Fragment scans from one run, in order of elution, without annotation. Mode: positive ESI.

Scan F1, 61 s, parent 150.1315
strong (>30%): 134.0969 135.1032
medium (5-30%): 89.9712 99.9316 103.0552 106.0649 116.9355 118.9814 120.0775 134.9442 136.1058 139.0624 150.1309

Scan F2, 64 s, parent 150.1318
strong (>30%): 134.0968 135.1048
medium (5-30%): 90.9838 105.0608 106.0689 116.9309 119.0399 120.0829 121.0875 122.0948 128.9617 130.9286 136.1063 150.1284

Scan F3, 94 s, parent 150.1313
strong (>30%): 134.0964 135.1032
medium (5-30%): 93.0705 105.0609 107.0715 117.0701 119.0725 120.0824 123.0666 136.1075 138.0948 150.1276
weak (<5%): 119.0899

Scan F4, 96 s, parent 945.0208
strong (>30%): 153.0465 413.2934 697.7056 703.1727 745.6768 750.5867 787.2543 804.7216 831.5831 848.9470 910.6591 942.4674
medium (5-30%): 79.8953 359.0068 627.7961 930.0754 939.9886

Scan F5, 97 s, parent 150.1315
strong (>30%): 120.0815 134.0964 135.1044
medium (5-30%): 91.0578 92.9361 94.0647 105.0689 106.0669 116.9343 120.1018 121.0830 134.9416 135.1705 135.9073 136.1049 137.1118 138.0899 139.9460 148.1135 150.1304

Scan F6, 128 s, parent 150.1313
strong (>30%): 134.0969 135.1041
medium (5-30%): 106.0872 107.0879 108.0766 116.9335 117.0700 117.0850 117.9696 118.0648 119.0746 120.0795 121.0855 122.0178 123.0995 133.0893 134.0070 134.9403 136.1060 136.9767 137.1048 146.9943

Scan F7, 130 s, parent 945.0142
strong (>30%): 158.9598 182.8255 654.8593 760.2195 794.6206 804.7449 824.6886 932.9432 933.2654
medium (5-30%): 606.8813

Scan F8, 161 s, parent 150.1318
strong (>30%): 134.0972 135.1042
medium (5-30%): 90.9004 95.0722 103.0551 109.0887 118.0605 120.0778 133.1721 134.9383 136.1056 137.1073 137.8961 139.0882 150.1300
weak (<5%): 104.0089 134.1223

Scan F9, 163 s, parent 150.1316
strong (>30%): 134.0980 135.1049
medium (5-30%): 105.0669 106.9623 107.0737 110.9486 116.9883 118.0670 119.0769 120.0788 121.0854 124.0709 134.9429 136.1074 148.1064 150.1281
weak (<5%): 108.0850 146.9848

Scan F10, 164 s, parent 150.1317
strong (>30%): 134.0974 135.1045
medium (5-30%): 91.0598 98.9551 101.9570 105.0669 106.0668 116.9331 117.0765 120.0833 121.0875 136.1044 138.0910
weak (<5%): 135.9980

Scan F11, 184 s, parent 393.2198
strong (>30%): 131.0037 146.9919 149.0208 178.0908 187.1045 199.8925 208.9690 250.9432 256.8381 275.8417 278.8909 286.9109 287.0728 295.0378 303.2400 305.8935 312.8990 331.9245 332.8751 338.8895 349.8615 370.2591

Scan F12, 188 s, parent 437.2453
strong (>30%): 148.0800 180.0593 191.0977 211.0719 212.9293 212.9526 249.1092 252.9813 255.9337 258.0169 263.0828 265.0458 280.9159 295.1546 297.1959 300.8886 312.8846 325.1688 333.3444 364.8800 419.8461 432.9923

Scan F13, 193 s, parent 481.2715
strong (>30%): 481.2648
medium (5-30%): 139.0156 190.9683 194.9491 216.9938 229.1196 251.1297 256.9598 272.0443 276.8843 321.0798 323.8458 323.9031 324.9965 345.3428 355.8321 356.9028 357.8019 359.2603 391.1605 424.2083 466.1361

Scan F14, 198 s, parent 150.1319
strong (>30%): 134.0960 135.1040
medium (5-30%): 94.0619 107.0768 120.0605 120.0818 121.0824 122.0976 136.1065
weak (<5%): 91.0541 94.0754 116.9323 119.0725 135.9121

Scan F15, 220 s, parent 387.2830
strong (>30%): 205.1305 314.8553
medium (5-30%): 123.0843 130.0626 178.1150 179.1299 207.0290 209.1131 225.8896 227.0816 254.8839 261.9057 283.8989 299.8330 301.8592 312.9196 316.8820 325.1578 326.8503 335.8633 343.0093 371.8871

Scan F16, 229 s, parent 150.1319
strong (>30%): 134.0966 135.1041
medium (5-30%): 107.0761 116.9374 119.0682 120.0797 136.1081 139.0108
weak (<5%): 93.0686 94.0755 95.0702 104.0515 106.0771 108.0809 134.9372 136.8372 137.0957 137.9662 138.0948 138.9615 148.1175

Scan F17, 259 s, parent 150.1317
strong (>30%): 134.0966 135.1041
medium (5-30%): 107.0724 120.0827 121.0891 136.1079
weak (<5%): 94.0736 96.0801 106.0649 107.0868 108.0892 115.0058 118.0671 119.0740 148.0945

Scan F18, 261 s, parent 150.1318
strong (>30%): 134.0963 135.1044
medium (5-30%): 120.0813 121.0908 136.1093
weak (<5%): 103.0543 105.0720 107.0738 108.9892 132.0790 150.1287

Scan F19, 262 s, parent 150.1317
strong (>30%): 134.0970 135.1044
medium (5-30%): 120.0809 136.1067 150.1283
weak (<5%): 93.0706 94.0774 104.0232 107.9506 116.9345 119.0618

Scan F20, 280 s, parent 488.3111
strong (>30%): 337.2546 413.2667 470.2908 471.2820
medium (5-30%): 111.1186 209.1286 215.1741 263.1279 263.1731 276.9042 323.0584 359.8679 381.0598 385.1576 395.2290 395.2586 396.8409 451.2104 452.3102 469.2392 473.2700 474.2624

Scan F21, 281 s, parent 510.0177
strong (>30%): 272.0509 408.7954 451.7009 456.2463 474.2598 475.2641 475.5760 507.2131 508.0145
medium (5-30%): 140.0806 194.1053 237.0770 277.2189 281.1327 297.1341 392.1727 449.1901 450.2344 488.3201 489.2896 503.2409 507.2684

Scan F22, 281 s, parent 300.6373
strong (>30%): 105.0685 159.0529 211.1074 244.1309 253.1367
medium (5-30%): 133.0994 161.1277 163.1398 190.0920 196.0427 213.1123 221.1135 223.1076 225.0928 227.1219 234.1078 236.1310 238.1476 278.0114 289.1406

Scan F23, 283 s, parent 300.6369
strong (>30%): 105.0681 113.9885 121.1008 139.1517 177.1336 185.1742 201.0932 206.1038 211.1007 213.1037 222.1378 226.1228 227.0936 235.1272 237.1075 241.1358 244.1329 251.9471 253.1383 261.3231 262.1456 292.0921

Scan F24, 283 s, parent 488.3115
strong (>30%): 395.2725 413.2712 414.2677 470.2906
medium (5-30%): 121.1052 141.0881 179.0645 205.9452 213.0396 213.1645 227.1416 331.1459 331.2183 331.8162 339.2711 362.1858 366.8708 383.1877 396.2623 419.1855 428.2635 455.8342

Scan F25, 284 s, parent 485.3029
strong (>30%): 109.1054 124.0466 176.0361 178.0885 197.1588 296.1503 303.6912 323.1156 324.9067 351.1064 353.1604 355.4154 363.4177 370.8381 376.8910 380.3297 412.2794 413.2924 421.8550 425.7056 430.4903 431.2959

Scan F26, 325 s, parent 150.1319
strong (>30%): 134.0971 135.1045
medium (5-30%): 120.0811 121.0834 136.1075
weak (<5%): 106.0655 108.0810

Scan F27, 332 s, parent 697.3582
strong (>30%): 95.0879 118.9882 197.0697 207.0981 213.1096 241.1085 249.1440 267.0587 287.1479 288.2010 307.1802 323.1483 354.1303 357.1495 469.3390 492.1941 534.7834 583.7609 594.3387 628.3469 688.7479 690.8752

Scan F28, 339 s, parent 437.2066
strong (>30%): 123.1219 140.8991 161.0241 175.0342 193.0891 219.0920 221.1144 251.0887 251.1265 252.1304 265.1915 278.1773 290.9369 303.1248 327.3867 335.2181 351.1885 360.8841 366.2192 376.2422 424.9299 435.2976

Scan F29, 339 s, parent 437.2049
strong (>30%): 303.1187
medium (5-30%): 97.0992 119.0858 135.1224 171.0239 181.0943 195.1244 221.0733 227.0009 243.1088 248.0582 255.1067 258.9258 267.8657 303.1611 304.1365 311.8471 319.0506 353.1480 355.1158 407.1893 434.8830

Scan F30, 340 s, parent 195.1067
strong (>30%): 121.0300
medium (5-30%): 95.0489 100.9909 109.0993 116.9371 118.9186 120.9543 121.0659 122.0306 122.9476 134.9397 137.0913 138.9547 139.0372 142.0639 149.0625 150.0604 156.9592 157.0215 158.9702 167.0696
weak (<5%): 166.9545

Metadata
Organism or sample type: Acropora yongei
Instrument: maXis
Method: C18 UPLC, positive ESI, maXis Q-TOF
Material: coral tissue extract
Extract: 70% methanol
Study: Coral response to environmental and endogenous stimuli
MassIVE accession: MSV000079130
